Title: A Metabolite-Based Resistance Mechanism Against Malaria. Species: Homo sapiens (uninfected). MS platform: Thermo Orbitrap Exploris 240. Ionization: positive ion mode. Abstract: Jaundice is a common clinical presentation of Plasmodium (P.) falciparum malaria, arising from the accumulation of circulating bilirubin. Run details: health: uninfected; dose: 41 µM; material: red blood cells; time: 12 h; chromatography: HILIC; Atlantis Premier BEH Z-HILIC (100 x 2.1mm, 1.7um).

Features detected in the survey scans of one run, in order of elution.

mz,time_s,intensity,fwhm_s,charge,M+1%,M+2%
616.176,3,2.8e5,3,1,44,-
74.098,3,1.1e5,3,-,-,-
393.339,12,1.1e5,35,1,24,-
194.117,20,1.8e5,6,-,-,-
111.091,33,3.2e5,11,-,-,-
702.213,43,1.5e5,5,1,50,-
721.506,43,1.4e5,4,1,52,-
707.490,43,1.3e5,4,-,-,-
146.980,43,1.2e5,18,-,-,-
776.231,43,8.5e4,6,-,-,-
680.479,44,5.0e5,6,1,35,7
441.188,44,5.0e5,5,-,-,-
615.454,44,3.4e5,6,2,68,-
663.453,44,3.0e5,6,1,43,-
554.175,44,2.8e5,4,1,42,-
750.406,44,2.3e5,8,1,51,42
628.194,44,2.2e5,5,-,-,-
689.491,44,1.5e5,6,2,75,-
329.159,44,1.5e5,6,-,-,-
629.194,44,1.5e5,4,-,-,-
527.402,44,1.3e5,7,2,78,-
371.101,44,8.4e4,4,-,-,-
355.281,45,5.3e5,5,-,-,-
637.467,45,4.0e5,5,2,66,-
408.368,45,3.7e5,5,1,21,-
659.480,45,3.7e5,6,2,79,-
593.441,45,3.6e5,5,2,54,-
571.428,45,3.2e5,5,2,60,-
406.279,45,3.1e5,5,-,-,-
725.520,45,3.0e5,5,2,44,-
422.364,45,2.8e5,5,-,-,-
549.415,45,2.7e5,6,2,56,-
681.494,45,2.7e5,5,2,85,-
392.337,45,2.7e5,5,-,-,-
601.439,45,2.7e5,4,2,62,-
703.506,45,2.5e5,6,2,78,-
623.452,45,2.5e5,4,2,49,-
645.465,45,2.0e5,5,2,62,-
557.413,45,1.9e5,5,2,78,-
361.222,45,1.9e5,5,-,-,-
579.426,45,1.8e5,7,2,77,-
535.399,45,1.7e5,5,2,63,-
747.533,45,1.6e5,6,2,71,-
513.387,45,1.3e5,5,-,-,-
667.478,45,1.3e5,5,2,115,-
505.389,45,1.3e5,6,-,-,-
600.468,45,1.3e5,6,-,-,-
392.373,45,1.2e5,5,-,-,-
769.546,45,1.1e5,4,2,86,-
556.441,45,1.1e5,15,1,45,-
733.517,45,9.3e4,8,-,-,-
711.504,45,9.3e4,6,2,78,-
71.084,45,7.8e4,6,-,-,-
466.409,45,7.7e4,4,-,-,-
406.243,45,7.7e4,8,-,-,-
331.284,45,7.4e4,6,-,-,-
274.146,45,7.0e4,3,-,-,-
371.255,46,5.6e5,5,1,23,-
364.305,46,3.8e5,6,1,30,-
438.378,46,3.7e5,7,1,23,-
422.383,46,3.3e5,5,-,-,-
348.310,46,3.3e5,6,1,31,58
377.326,46,3.2e5,5,1,25,-
424.363,46,3.1e5,6,1,28,-
151.096,46,2.8e5,6,-,-,-
305.268,46,2.4e5,5,-,-,-
366.321,46,2.4e5,6,-,-,-
512.415,46,1.7e5,14,1,42,-
406.389,46,1.6e5,4,-,-,-
485.245,46,1.6e5,6,-,-,-
347.279,46,1.5e5,3,-,-,-
363.310,46,1.4e5,6,-,-,-
306.300,46,1.4e5,5,-,-,-
351.324,46,1.3e5,5,-,-,-
289.273,46,1.3e5,6,-,-,-
376.342,46,1.2e5,4,-,-,-
570.457,46,1.1e5,16,-,-,-
384.287,46,1.1e5,6,-,-,-
349.294,46,1.0e5,6,-,-,-
644.493,46,1.0e5,6,-,-,-
391.353,46,9.4e4,5,-,-,-
515.365,46,8.8e4,5,-,-,-
392.227,46,8.6e4,6,-,-,-
408.332,46,8.6e4,7,-,-,-
484.347,46,8.2e4,4,-,-,-
395.336,46,8.1e4,5,-,-,-
308.279,47,3.7e5,6,1,13,-
322.295,47,2.8e5,5,-,-,-
504.275,47,2.7e5,7,1,40,-
446.253,47,2.4e5,6,1,32,-
397.200,47,2.3e5,6,1,37,-
479.163,47,2.1e5,5,-,-,-
502.279,47,2.0e5,6,1,50,-
352.305,47,1.9e5,6,-,-,-
468.388,47,1.8e5,14,1,27,-
764.530,47,1.7e5,5,1,47,-
458.253,47,1.7e5,5,-,-,-
514.315,47,1.6e5,6,-,-,-
301.154,47,1.5e5,5,-,-,-
334.295,47,1.4e5,4,-,-,-
291.253,47,1.2e5,6,-,-,-
440.211,47,1.2e5,6,-,-,-
320.279,47,1.1e5,5,-,-,-
303.252,47,1.1e5,4,-,-,-
426.306,47,1.0e5,5,-,-,-
514.296,47,9.8e4,6,-,-,-
335.279,47,9.0e4,6,-,-,-
502.348,47,8.9e4,5,-,-,-
368.264,47,8.7e4,9,-,-,-
254.102,48,4.8e5,6,-,-,-
119.083,48,4.7e5,6,-,-,-
846.441,48,4.2e5,4,1,35,-
441.207,48,3.9e5,6,1,28,-
119.085,48,3.6e5,6,-,-,-
457.238,48,3.3e5,6,-,-,-
387.180,48,3.2e5,6,-,-,-
294.227,48,3.1e5,6,-,-,-
208.096,48,2.3e5,5,-,-,-
277.201,48,2.3e5,5,-,-,-
295.117,48,2.2e5,6,-,-,-
171.138,48,2.0e5,4,-,-,-
499.260,48,2.0e5,6,1,28,-
135.078,48,1.9e5,6,-,-,-
322.258,48,1.7e5,7,-,-,-
476.244,48,1.7e5,4,-,-,-
135.080,48,1.6e5,6,-,-,-
389.170,48,1.2e5,10,-,-,-
544.363,48,1.1e5,6,-,-,-
115.068,48,1.1e5,6,-,-,-
338.253,48,1.0e5,8,-,-,-
158.154,48,8.9e4,6,-,-,-
435.212,48,8.8e4,6,-,-,-
404.206,48,6.1e5,6,1,29,-
442.337,48,4.2e5,5,-,-,-
625.177,48,3.6e5,7,1,26,53
255.113,48,3.6e5,5,-,-,-
331.128,48,2.4e5,12,-,-,-
271.107,48,2.3e5,4,-,-,-
178.086,48,2.1e5,4,-,-,-
359.160,48,1.5e5,7,-,-,-
367.268,48,1.5e5,6,-,-,-
500.378,48,1.4e5,6,-,-,-
629.173,48,1.3e5,7,-,-,-
391.186,48,1.3e5,6,-,-,-
293.196,48,1.1e5,4,-,-,-
310.222,48,1.0e5,7,-,-,-
385.116,48,9.9e4,5,-,-,-
613.264,48,9.0e4,6,-,-,-
382.279,48,8.5e4,6,-,-,-
547.218,48,8.2e4,6,-,-,-
498.264,48,8.0e4,5,-,-,-
111.091,49,4.3e5,17,-,-,-
228.195,49,3.8e5,11,1,16,-
392.218,49,3.6e5,5,-,-,-
405.165,49,1.6e5,7,-,-,-
369.142,49,1.5e5,5,-,-,-
478.196,49,1.2e5,7,-,-,-
214.180,49,1.0e5,4,-,-,-
641.259,49,9.0e4,6,-,-,-
302.196,49,8.9e4,4,-,-,-
198.112,49,7.4e4,8,-,-,-
329.113,49,7.2e4,4,-,-,-
375.155,50,4.6e5,9,1,22,-
326.253,50,4.1e5,5,-,-,-
184.097,50,3.9e5,4,-,-,-
194.081,50,3.7e5,7,-,-,-
665.244,50,2.7e5,7,1,54,-
152.070,50,2.7e5,5,-,-,-
82.065,50,2.5e5,8,-,-,-
182.154,50,2.1e5,4,-,-,-
480.212,50,1.8e5,7,-,-,-
354.284,50,1.5e5,6,-,-,-
479.204,50,1.5e5,6,-,-,-
481.217,50,1.4e5,6,-,-,-
407.181,50,1.2e5,9,-,-,-
599.249,50,1.2e5,7,-,-,-
657.255,50,1.0e5,8,-,-,-
256.300,50,1.0e5,9,-,-,-
331.209,50,9.0e4,4,-,-,-
448.186,50,8.7e4,6,-,-,-
324.238,50,8.3e4,7,-,-,-
242.284,50,8.3e4,11,-,-,-
345.144,51,6.3e5,6,1,27,-
272.113,51,3.5e5,6,-,-,-
226.180,51,3.1e5,4,-,-,-
244.190,51,2.8e5,5,-,-,-
200.164,51,9.1e4,5,-,-,-
448.232,51,7.8e4,6,-,-,-
542.249,51,7.7e4,8,-,-,-
287.139,51,7.6e4,8,-,-,-
436.186,51,7.2e4,4,-,-,-
80.049,52,6.0e5,9,-,-,-
377.170,52,3.7e5,6,1,32,-
316.117,52,2.6e5,5,-,-,-
242.102,52,2.4e5,9,-,-,-
299.138,52,2.3e5,9,-,-,-
454.388,52,2.1e5,6,-,-,-
296.243,52,2.0e5,4,-,-,-
452.372,52,1.9e5,6,-,-,-
540.233,52,1.6e5,6,-,-,-
471.175,52,1.6e5,5,-,-,-
295.211,52,1.3e5,4,-,-,-
508.207,52,1.2e5,7,-,-,-
230.175,52,1.2e5,6,-,-,-
624.170,52,1.1e5,7,-,-,-
422.228,52,8.3e4,6,-,-,-
224.091,53,6.6e5,4,-,-,-
331.165,53,4.3e5,4,-,-,-
629.259,53,1.8e5,3,-,-,-
524.202,53,1.7e5,6,-,-,-
228.268,53,1.4e5,6,-,-,-
496.207,53,1.2e5,6,-,-,-
408.249,53,1.2e5,4,-,-,-
440.372,53,1.1e5,5,-,-,-
228.159,53,1.0e5,5,-,-,-
371.100,53,1.0e5,5,-,-,-
790.558,53,9.7e4,4,-,-,-
214.253,54,4.6e5,5,-,-,-
448.341,54,3.7e5,6,1,32,-
378.202,54,2.7e5,5,1,29,-
355.126,54,2.6e5,6,-,-,-
528.233,54,2.4e5,6,1,30,-
210.112,54,2.3e5,8,-,-,-
268.175,54,2.2e5,3,-,-,-
240.086,54,2.1e5,6,-,-,-
421.160,54,2.0e5,5,-,-,-
198.148,54,1.8e5,4,-,-,-
494.191,54,1.7e5,6,1,39,-
216.159,54,1.6e5,6,-,-,-
647.270,54,1.4e5,6,-,-,-
228.123,54,1.3e5,4,-,-,-
814.544,54,1.1e5,4,-,-,-
285.123,54,1.1e5,5,-,-,-
395.181,54,1.1e5,6,-,-,-
403.149,54,1.0e5,5,-,-,-
419.144,54,8.2e4,4,-,-,-
758.568,54,7.8e4,6,-,-,-
631.275,54,7.0e4,6,-,-,-
558.243,54,6.9e4,6,-,-,-
314.217,55,4.7e5,4,-,-,-
633.254,55,4.1e5,4,1,43,-
274.128,55,3.1e5,4,-,-,-
298.185,55,3.0e5,6,-,-,-
237.169,55,2.7e5,4,-,-,-
244.117,55,1.9e5,7,-,-,-
300.289,55,1.8e5,5,-,-,-
116.107,55,1.5e5,17,-,-,-
494.404,55,1.4e5,5,-,-,-
200.237,55,1.0e5,4,-,-,-
313.118,55,9.0e4,5,-,-,-
283.107,55,7.8e4,9,-,-,-
226.107,56,6.3e5,5,-,-,-
370.295,56,4.5e5,3,-,-,-
652.410,56,4.2e5,4,-,-,-
438.321,56,3.8e5,4,-,-,-
450.378,56,3.4e5,5,1,37,-
171.149,56,2.9e5,52,-,-,-
512.202,56,1.9e5,6,-,-,-
154.086,56,1.8e5,4,-,-,-
423.176,56,1.8e5,4,-,-,-
379.248,56,1.5e5,4,-,-,-
346.331,56,1.3e5,4,-,-,-
480.175,56,1.1e5,4,-,-,-
391.149,57,6.7e5,5,-,-,-
363.154,57,6.4e5,4,-,-,-
594.375,57,6.3e5,3,-,-,-
284.206,57,3.9e5,10,-,-,-
302.102,57,3.9e5,6,-,-,-
282.191,57,3.3e5,4,-,-,-
703.574,57,3.1e5,6,-,-,-
209.138,57,3.0e5,4,-,-,-
186.221,57,2.9e5,3,-,-,-
214.107,57,2.8e5,7,-,-,-
347.123,57,2.7e5,6,-,-,-
139.123,57,2.4e5,5,-,-,-
349.139,57,2.3e5,8,-,-,-
317.149,57,2.3e5,3,-,-,-
238.165,57,2.3e5,4,-,-,-
480.332,57,2.1e5,3,-,-,-
409.160,57,2.1e5,6,-,-,-
200.091,57,1.9e5,4,-,-,-
230.102,57,1.9e5,5,-,-,-
377.134,57,1.8e5,3,-,-,-
328.232,57,1.3e5,7,-,-,-
246.170,58,5.4e5,7,-,-,-
170.117,58,5.1e5,5,-,-,-
186.981,58,4.9e5,7,-,-,-
261.130,58,4.7e5,3,-,-,-
286.201,58,4.5e5,3,-,-,-
277.104,58,4.4e5,4,-,-,-
144.174,58,4.3e5,3,-,-,-
190.979,58,4.1e5,4,-,-,-
182.985,58,3.8e5,4,-,-,-
188.128,58,3.3e5,4,-,-,-
212.149,58,3.3e5,8,-,-,-
261.123,58,2.7e5,3,-,-,-
122.096,58,2.3e5,4,-,-,-
202.142,58,2.0e5,13,-,-,-
89.059,58,1.7e5,6,-,-,-
526.212,58,1.5e5,3,-,-,-
222.148,58,9.6e4,7,-,-,-
796.842,59,6.3e5,4,-,-,-
890.941,59,5.4e5,4,-,-,-
194.117,59,4.8e5,10,-,-,-
721.286,59,4.2e5,4,-,-,-
243.279,59,3.7e5,3,-,-,-
184.144,59,3.1e5,6,-,-,-
185.983,59,3.1e5,7,-,-,-
841.723,59,2.7e5,3,-,-,-
757.050,59,2.3e5,4,2,149,-
181.988,59,2.1e5,7,-,-,-
341.110,59,1.6e5,4,-,-,-
225.126,59,1.5e5,5,-,-,-
794.789,59,1.3e5,4,-,-,-
844.549,59,1.3e5,3,-,-,-
125.986,59,1.3e5,5,-,-,-
842.611,59,1.3e5,5,-,-,-
139.988,59,9.9e4,8,-,-,-
890.882,60,6.2e5,4,-,-,-
797.369,60,4.6e5,4,-,-,-
799.263,60,3.5e5,4,-,-,-
891.058,60,3.1e5,3,-,-,-
233.078,60,2.5e5,7,-,-,-
794.841,60,2.2e5,4,-,-,-
97.076,60,2.0e5,14,-,-,-
721.432,60,2.0e5,4,-,-,-
100.112,60,1.9e5,15,-,-,-
151.035,60,9.1e4,4,-,-,-
217.104,61,4.4e5,7,-,-,-
843.610,61,1.9e5,4,-,-,-
86.096,61,9.0e4,18,-,-,-
118.086,62,2.9e5,19,-,-,-
173.078,62,1.5e5,19,-,-,-
90.091,62,1.4e5,19,-,-,-
113.107,62,2.5e5,13,-,-,-
460.269,62,1.7e5,12,1,30,-
284.187,62,1.4e5,9,-,-,-
293.149,62,1.0e5,20,-,-,-
388.317,62,7.6e4,25,-,-,-
167.154,63,4.0e5,12,-,-,-
232.154,64,8.6e4,16,-,-,-
151.096,65,2.6e5,12,1,7,-
183.084,65,9.3e4,13,-,-,-
150.055,67,5.2e5,15,-,-,-
168.123,67,9.0e4,19,-,-,-
97.039,68,1.8e5,8,-,-,-
80.020,69,1.3e5,7,-,-,-
196.154,70,1.0e5,15,-,-,-
88.076,72,2.9e5,6,-,-,-
60.044,72,2.7e5,3,-,-,-
375.321,72,2.5e5,21,1,26,-
115.123,72,1.7e5,23,-,-,-
175.086,74,2.0e5,20,1,13,-
708.511,77,3.7e5,22,-,-,-
172.133,77,1.6e5,13,-,-,-
408.368,78,1.2e5,96,-,-,-
171.149,79,2.4e5,11,-,-,-
343.332,80,7.7e4,25,-,-,-
709.514,81,1.9e5,18,-,-,-
680.479,81,9.6e4,83,-,-,-
228.268,82,9.5e4,21,-,-,-
364.342,82,9.4e4,31,-,-,-
352.233,82,9.1e4,27,-,-,-
556.441,82,7.1e4,245,-,-,-
144.982,83,2.8e5,20,-,-,-
198.076,83,2.3e5,3,-,-,-
287.080,83,1.9e5,19,1,14,-
113.107,83,1.7e5,11,-,-,-
388.254,83,1.7e5,16,1,22,-
300.201,84,5.7e5,12,1,13,-
212.092,84,5.5e5,5,1,12,-
393.165,84,3.0e5,5,1,18,-
344.228,84,2.7e5,14,1,19,-
412.342,84,1.7e5,4,-,-,-
253.264,84,1.5e5,20,1,19,-
333.144,84,1.4e5,5,-,-,-
482.405,84,1.4e5,239,-,-,-
146.980,84,1.3e5,21,-,-,-
347.160,84,1.2e5,4,-,-,-
476.306,84,1.2e5,17,-,-,-
328.233,84,1.2e5,11,1,27,-
450.357,84,9.6e4,4,-,-,-
528.234,84,8.2e4,4,-,-,-
398.326,85,6.2e5,3,-,-,-
391.150,85,3.5e5,8,1,18,-
440.337,85,3.2e5,3,-,-,-
170.117,85,3.2e5,5,-,-,-
315.134,85,2.8e5,5,-,-,-
318.300,85,2.4e5,5,-,-,-
188.128,85,2.3e5,4,-,-,-
654.132,85,2.3e5,4,1,40,40
283.175,85,2.1e5,11,-,-,-
619.163,85,1.8e5,6,1,31,-
261.131,85,1.8e5,3,-,-,-
210.110,85,1.7e5,3,-,-,-
370.295,85,1.7e5,6,-,-,-
422.326,85,1.6e5,4,-,-,-
344.279,85,1.5e5,6,-,-,-
277.104,85,1.4e5,12,-,-,-
360.362,85,1.0e5,28,-,-,-
